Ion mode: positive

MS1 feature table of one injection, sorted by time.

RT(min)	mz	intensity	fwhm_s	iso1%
14.64	114.074	4.1e0	3	-
14.65	552.534	9.3e0	5	-
14.65	247.876	7.1e0	5	-
14.65	286.911	1.9e1	4	-
14.65	338.342	1.5e1	4	-
14.65	367.631	1.2e1	3	-
14.65	636.315	1.0e1	4	-
14.65	183.965	9.1e0	7	-
14.65	586.524	7.1e0	6	-
14.66	480.458	1.3e1	8	-
14.66	540.548	9.9e0	6	-
14.66	616.583	7.1e0	5	-
14.67	453.785	1.7e1	3	-
14.67	546.493	9.1e0	8	-
14.67	273.182	6.8e0	4	-
14.67	408.371	3.0e0	4	-
14.68	541.186	3.2e1	5	-
14.68	554.562	7.1e0	4	-
14.69	158.966	1.6e1	4	-
14.69	655.350	1.0e1	4	-
14.69	620.609	8.8e0	3	-
14.69	112.962	4.1e0	5	-
14.69	196.010	3.0e0	3	-
14.70	507.261	2.0e1	7	-
14.70	534.523	1.2e1	3	-
14.71	284.911	2.7e1	3	-
14.71	483.267	1.5e1	4	-
14.71	154.974	8.1e0	4	-
14.71	141.987	3.9e1	6	-
14.71	270.105	2.2e1	4	-
14.71	100.013	2.0e1	29	-
14.71	112.192	4.2e0	4	-
14.72	505.252	3.8e1	6	-
14.72	311.267	3.4e1	4	-
14.72	115.965	2.5e1	5	-
14.72	292.610	5.1e0	7	-
14.73	524.510	1.6e1	4	-
14.74	158.960	1.5e1	4	-
14.74	522.491	1.2e1	3	-
14.74	629.575	3.0e0	4	-
